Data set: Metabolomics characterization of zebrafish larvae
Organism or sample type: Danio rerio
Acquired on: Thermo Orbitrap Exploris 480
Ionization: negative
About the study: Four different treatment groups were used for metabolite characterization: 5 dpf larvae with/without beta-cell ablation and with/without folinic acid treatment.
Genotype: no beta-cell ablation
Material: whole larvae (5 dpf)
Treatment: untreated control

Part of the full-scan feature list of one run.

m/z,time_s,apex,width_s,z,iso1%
506.262,375,9.1e4,3,-,-
314.209,375,8.7e4,5,-,-
190.054,375,7.8e4,3,-,-
112.015,375,7.5e4,7,-,-
138.020,375,7.3e4,5,-,-
264.035,375,7.0e4,3,-,-
111.009,375,4.3e5,8,-,-
199.072,375,3.8e5,4,-,-
178.026,375,1.9e5,6,-,-
163.025,375,1.8e5,7,-,-
192.052,375,1.8e5,5,-,-
225.088,375,1.6e5,4,-,-
265.119,375,1.1e5,4,-,-
194.049,375,1.1e5,3,-,-
171.041,375,1.1e5,3,-,-
429.091,375,9.2e4,4,-,-
74.025,375,6.8e4,7,-,-
196.073,375,6.8e4,4,-,-
236.060,375,6.7e4,3,-,-
152.060,376,6.5e5,5,-,-
95.025,376,2.7e5,6,-,-
247.112,376,2.3e5,4,-,-
167.061,376,1.8e5,3,-,-
259.013,376,1.5e5,9,-,-
350.109,376,1.3e5,6,-,-
418.137,376,8.9e4,15,-,-
302.212,376,7.9e4,6,-,-
266.115,376,7.0e4,4,-,-
317.126,377,2.8e5,5,1,19
343.123,377,2.7e5,5,-,-
279.135,377,2.4e5,4,-,-
221.093,377,2.3e5,4,-,-
474.236,377,1.9e5,4,-,-
250.058,377,1.6e5,5,-,-
330.204,377,1.2e5,5,-,-
103.015,377,1.2e5,20,-,-
134.036,377,1.1e5,7,-,-
189.040,377,1.0e5,8,-,-
338.073,377,8.0e4,4,-,-
734.914,377,6.9e4,3,-,-
371.230,377,6.8e4,3,-,-
185.003,377,6.7e4,3,-,-
395.071,377,6.6e4,3,-,-
395.114,377,6.6e4,4,-,-
244.015,377,3.9e5,5,-,-
251.104,377,3.0e5,7,-,-
199.038,377,3.0e5,7,-,-
96.970,377,1.5e5,22,-,-
76.040,378,5.4e5,3,-,-
720.897,378,4.7e5,5,2,89
180.053,378,3.4e5,13,-,-
385.246,378,3.1e5,4,-,-
215.140,378,3.0e5,4,-,-
346.079,378,2.6e5,4,1,15
119.026,378,1.9e5,3,-,-
134.049,378,1.5e5,4,-,-
344.040,378,1.4e5,14,-,-
316.188,378,1.4e5,4,-,-
457.267,378,1.1e5,5,-,-
257.078,378,9.1e4,3,-,-
178.053,379,5.3e5,6,-,-
728.895,379,1.8e5,5,2,73
320.062,379,1.7e5,5,-,-
253.109,379,1.5e5,3,-,-
292.130,379,1.3e5,4,-,-
405.104,379,4.6e5,16,-,-
210.104,379,4.3e5,3,-,-
256.109,379,2.4e5,3,-,-
229.083,379,2.0e5,5,1,13
227.961,379,1.6e5,5,-,-
272.057,379,1.3e5,5,-,-
326.209,379,1.1e5,4,-,-
388.091,379,1.0e5,7,-,-
270.125,379,8.8e4,3,-,-
195.061,379,8.5e4,5,-,-
185.057,379,6.7e4,5,-,-
247.094,380,3.5e5,6,-,-
290.115,380,1.3e5,4,-,-
308.138,380,1.3e5,4,-,-
200.023,380,9.5e4,4,-,-
387.134,381,3.7e5,6,1,20
287.052,381,1.9e5,6,-,-
737.898,381,7.6e4,7,2,76
203.056,382,6.3e5,18,-,-
252.074,382,4.5e5,9,1,11
401.183,382,1.6e5,5,1,23
887.450,382,1.4e5,6,2,84
406.107,382,8.0e4,18,-,-
161.046,383,3.8e5,13,-,-
95.025,383,2.5e5,18,-,-
206.093,383,2.3e5,9,-,-
339.075,383,2.0e5,12,-,-
264.051,383,1.2e5,7,-,-
304.034,383,1.2e5,13,-,-
278.115,383,1.1e5,4,-,-
296.152,383,9.2e4,3,-,-
374.081,383,7.9e4,17,-,-
281.115,383,7.4e4,4,-,-
178.991,383,7.2e4,9,-,-
288.156,383,6.7e4,7,-,-
305.081,383,4.0e5,7,1,15
103.022,383,3.5e5,11,-,-
112.986,383,2.4e5,3,-,-
189.020,383,1.8e5,10,-,-
75.036,383,9.1e4,7,-,-
307.049,383,7.1e4,13,-,-
203.036,384,7.0e4,7,-,-
231.135,385,5.4e5,8,1,11
119.026,385,4.0e5,10,-,-
441.080,385,4.0e5,10,1,20
325.060,385,3.5e5,14,-,-
134.895,385,3.0e5,15,-,-
121.037,385,2.7e5,8,-,-
121.038,385,2.6e5,12,-,-
357.086,385,1.5e5,13,-,-
240.993,385,1.4e5,15,-,-
283.068,385,1.3e5,5,-,-
527.144,385,1.3e5,10,-,-
179.038,385,1.3e5,23,-,-
271.023,385,1.1e5,12,-,-
136.892,385,1.1e5,16,-,-
73.030,385,7.3e4,15,-,-
304.138,385,6.9e4,5,-,-
201.125,385,5.1e5,5,1,10
297.090,385,2.4e5,6,-,-
235.109,385,1.2e5,5,-,-
341.054,385,1.1e5,12,-,-
287.036,385,8.8e4,10,-,-
221.958,385,7.7e4,10,-,-
280.086,386,3.2e5,5,-,-
223.002,386,1.7e5,9,-,-
319.097,386,1.5e5,8,1,33
261.041,386,7.1e4,7,-,-
203.067,387,4.7e5,5,1,8
173.057,387,1.1e5,7,-,-
223.028,387,1.1e5,8,-,-
250.058,389,6.2e5,8,-,-
268.077,389,4.4e5,7,1,12
132.868,389,2.4e5,8,-,-
134.865,389,2.1e5,7,-,-
244.130,389,1.4e5,10,-,-
223.798,389,8.8e4,7,-,-
389.113,389,7.9e4,7,-,-
303.050,389,7.4e4,7,-,-
136.863,389,7.3e4,5,-,-
175.014,389,7.0e4,3,-,-
187.072,390,3.6e5,10,1,9
196.090,390,1.9e5,9,-,-
346.089,390,3.3e5,5,1,16
115.004,390,2.6e5,5,-,-
276.078,391,5.7e5,7,1,8
99.009,391,2.6e5,7,-,-
296.100,391,7.7e4,7,-,-
211.002,391,7.7e4,11,-,-
142.999,392,5.2e5,9,-,-
290.945,392,4.7e5,8,1,13
281.095,392,3.2e5,8,-,-
295.049,392,2.9e5,8,1,10
300.135,392,2.8e5,14,-,-
274.950,392,2.5e5,9,1,10
271.087,392,1.3e5,7,-,-
236.005,392,9.8e4,9,-,-
351.057,392,8.7e4,7,-,-
286.087,392,8.5e4,5,-,-
266.089,392,7.3e4,9,-,-
216.015,392,6.9e4,7,-,-
294.064,392,6.7e4,7,-,-
313.060,392,7.0e5,11,1,8
133.016,392,3.6e5,6,-,-
123.902,392,3.2e5,15,-,-
226.012,392,2.4e5,9,-,-
271.106,392,2.0e5,7,-,-
376.122,392,1.7e5,8,-,-
218.030,392,1.5e5,6,-,-
196.048,392,7.8e4,5,-,-
228.009,392,7.6e4,9,-,-
254.015,393,2.2e5,12,-,-
125.900,393,1.4e5,20,-,-
160.044,393,1.2e5,7,-,-
242.991,393,8.4e4,10,-,-
367.052,393,7.2e4,9,-,-
71.014,394,6.8e4,13,-,-
151.039,394,1.9e5,7,-,-
258.071,394,1.6e5,7,1,13
217.119,394,1.3e5,8,-,-
301.092,394,8.3e4,5,-,-
112.988,394,7.1e4,6,-,-
387.113,395,6.1e5,7,1,22
355.162,395,4.1e5,5,1,18
121.027,395,6.7e4,7,-,-
502.157,396,3.5e5,6,1,24
76.040,396,3.1e5,7,-,-
233.093,397,1.8e5,7,1,25
152.123,397,1.2e5,9,-,-
304.034,397,1.1e5,7,-,-
354.132,397,7.2e4,4,-,-
300.077,397,6.9e4,7,-,-
139.026,398,4.9e5,14,-,-
210.088,398,4.0e5,8,1,13
273.109,398,3.7e5,7,1,15
88.004,398,4.5e5,8,-,-
271.070,398,2.1e5,5,-,-
358.119,398,1.3e5,7,-,-
285.086,398,1.2e5,5,-,-
216.113,398,8.8e4,7,-,-
819.385,398,8.6e4,3,3,99
400.115,398,7.7e4,5,-,-
408.104,398,7.3e4,5,-,-
318.082,398,6.8e4,9,-,-
299.070,399,3.3e5,7,-,-
183.029,399,1.2e5,14,-,-
429.154,399,1.0e5,7,-,-
231.077,399,8.4e4,5,-,-
304.066,399,8.2e4,9,-,-
226.066,399,7.0e4,5,-,-
415.123,400,3.8e5,7,1,14
407.172,400,2.1e5,5,1,17
204.080,400,1.7e5,7,-,-
419.118,400,1.6e5,8,-,-
344.040,400,1.5e5,9,-,-
495.147,400,1.2e5,7,-,-
172.994,400,8.9e4,19,-,-
290.020,400,1.7e5,7,-,-
173.057,400,1.3e5,7,-,-
154.026,400,1.3e5,6,-,-
462.151,400,1.1e5,7,-,-
441.100,400,9.8e4,8,-,-
473.165,401,4.8e5,6,1,20
368.162,401,1.6e5,5,1,22
272.056,402,1.6e5,7,-,-
165.069,402,1.1e5,8,-,-
197.032,402,8.9e4,5,-,-
260.060,402,3.9e5,7,1,13
243.068,402,2.4e5,6,-,-
174.099,402,2.1e5,7,-,-
219.015,402,2.0e5,25,-,-
173.082,402,1.8e5,5,-,-
237.076,402,1.7e5,8,-,-
216.999,402,1.5e5,7,-,-
192.067,402,1.4e5,7,-,-
91.004,402,1.3e5,29,-,-
152.060,402,1.0e5,5,-,-
225.057,402,9.5e4,5,-,-
423.140,402,8.3e4,4,-,-
294.038,402,8.0e4,9,-,-
714.191,402,6.9e4,6,-,-
188.972,402,6.9e4,27,-,-
428.106,402,6.7e4,3,-,-
146.046,403,2.9e5,5,-,-
232.059,403,2.5e5,8,-,-
159.066,403,2.5e5,7,-,-
172.070,403,2.2e5,7,-,-
417.139,403,1.7e5,4,-,-
157.014,403,1.6e5,9,-,-
351.132,403,1.6e5,6,-,-
386.121,403,1.4e5,7,-,-
190.081,403,1.1e5,5,-,-
260.104,403,9.7e4,6,-,-
98.079,403,6.8e4,5,-,-
195.992,404,3.4e5,6,-,-
246.075,404,1.8e5,6,-,-
302.107,404,1.6e5,7,-,-
100.934,404,1.3e5,7,-,-
152.002,404,1.1e5,5,-,-
390.144,404,1.0e5,7,-,-
263.997,404,7.9e4,5,-,-
305.045,404,7.5e4,16,-,-
338.037,404,6.4e4,5,-,-
517.205,404,4.2e5,5,1,29
215.067,404,2.3e5,6,-,-
201.077,404,1.8e5,8,-,-
317.073,404,1.7e5,22,-,-
314.019,404,1.4e5,7,-,-
248.060,404,9.8e4,7,-,-
358.198,404,9.7e4,6,-,-
143.035,404,8.1e4,17,-,-
235.076,404,7.9e4,7,-,-
222.077,404,6.6e4,5,-,-
226.115,404,6.4e4,9,-,-
301.098,405,3.6e5,5,-,-
242.078,405,2.5e5,6,1,12
171.066,405,1.6e5,13,-,-
171.030,405,1.4e5,13,-,-
254.099,405,1.4e5,5,-,-
328.188,405,1.3e5,9,-,-
96.020,405,7.6e4,16,-,-
173.004,405,6.4e4,11,-,-
147.030,406,5.6e5,10,-,-
191.020,406,4.4e5,15,-,-
201.004,406,2.6e5,15,-,-
196.064,406,2.4e5,14,-,-
163.025,406,2.3e5,10,-,-
317.148,406,2.0e5,5,-,-
108.029,406,2.0e5,14,-,-
169.081,406,1.7e5,11,-,-
103.004,406,1.4e5,12,-,-
208.935,406,1.3e5,7,-,-
346.079,406,1.1e5,5,-,-
320.062,406,8.7e4,4,-,-
196.994,406,7.4e4,20,-,-
210.932,406,7.2e4,4,-,-
202.029,406,6.7e4,5,-,-
227.961,406,6.5e4,5,-,-
226.075,406,5.9e5,6,-,-
194.906,406,2.5e5,8,-,-
242.034,406,2.3e5,5,-,-
137.105,406,1.6e5,6,-,-
178.053,406,1.4e5,15,-,-
317.092,406,1.4e5,5,-,-
430.694,406,1.1e5,5,2,43
231.135,406,9.1e4,11,-,-
131.084,406,7.7e4,9,-,-
241.012,406,7.1e4,9,-,-
517.111,406,6.8e4,5,-,-
269.055,407,5.0e5,4,1,7
227.140,407,3.3e5,9,-,-
172.958,407,2.0e5,7,-,-
305.081,407,8.8e4,5,-,-
195.075,407,8.6e4,7,-,-
198.075,408,3.5e5,7,-,-
233.078,408,3.1e5,9,-,-
283.164,408,2.9e5,5,-,-
212.090,408,2.5e5,6,-,-
158.082,408,2.5e5,7,-,-
268.122,408,2.1e5,5,-,-
297.090,408,1.8e5,5,-,-
280.086,408,1.5e5,4,-,-
324.059,408,7.5e4,3,-,-
250.112,408,7.1e4,5,-,-
258.083,408,6.9e4,8,-,-
188.056,408,6.8e4,8,-,-
296.074,408,6.5e4,4,-,-
196.090,408,6.5e4,6,-,-
346.066,408,2.6e5,8,-,-
105.038,408,2.2e5,7,-,-
224.023,408,9.5e4,6,-,-
149.028,408,9.4e4,7,-,-
202.066,408,7.0e4,5,-,-
152.986,409,4.7e5,5,-,-
254.090,409,1.6e5,5,-,-
282.941,409,1.5e5,4,-,-
187.072,409,1.3e5,5,-,-
268.105,409,1.1e5,5,-,-
255.084,409,9.0e4,7,-,-
272.099,409,7.3e4,6,-,-
313.043,410,5.0e5,7,1,12
318.060,410,1.5e5,7,-,-
364.092,410,1.0e5,5,-,-
529.256,410,9.3e4,7,-,-
281.045,410,9.1e4,5,-,-
320.098,410,8.3e4,10,-,-
376.122,410,7.3e4,4,-,-
88.004,411,3.8e5,5,-,-
194.013,411,2.1e5,5,-,-
166.002,411,1.1e5,6,-,-
423.686,411,8.5e4,7,2,60
262.998,411,7.0e4,10,-,-
147.019,411,1.1e5,9,-,-
426.109,412,5.0e5,5,1,19
381.124,412,1.8e5,6,-,-
187.010,412,1.5e5,31,-,-
528.755,412,1.3e5,9,-,-
333.034,412,1.1e5,3,-,-
309.033,412,6.5e4,5,-,-
155.002,413,7.1e5,62,-,-
357.031,413,6.9e5,6,1,10
168.018,413,6.3e5,7,1,7
266.946,413,3.0e5,7,-,-
127.001,413,2.4e5,42,-,-
424.122,413,2.0e5,4,-,-
334.042,413,2.0e5,5,-,-
521.747,413,1.9e5,6,-,-
105.019,413,1.8e5,19,-,-
359.048,413,1.8e5,9,-,-
124.015,413,1.3e5,7,-,-
353.056,413,1.2e5,3,-,-
273.109,413,1.1e5,3,-,-
122.000,413,1.1e5,5,-,-
249.024,413,9.9e4,6,-,-
369.032,413,9.7e4,8,-,-
174.013,413,9.5e4,7,-,-
411.127,413,9.1e4,7,-,-
235.009,413,9.0e4,7,-,-
131.046,413,7.2e4,5,-,-
120.029,413,6.7e5,3,-,-
117.019,413,4.2e5,3,1,14
450.113,413,1.9e5,4,1,20
174.017,414,1.4e5,5,-,-
313.060,414,1.2e5,6,-,-
286.098,414,1.0e5,6,-,-
455.129,414,9.7e4,5,-,-
83.025,414,9.5e4,82,-,-
295.049,414,7.6e4,5,-,-
217.003,415,2.9e5,29,-,-
289.061,415,1.7e5,5,-,-
283.130,415,9.4e4,4,-,-
311.043,415,8.5e4,4,-,-
373.673,415,6.8e4,5,-,-
473.262,415,2.1e5,5,1,28
187.109,415,1.9e5,20,-,-
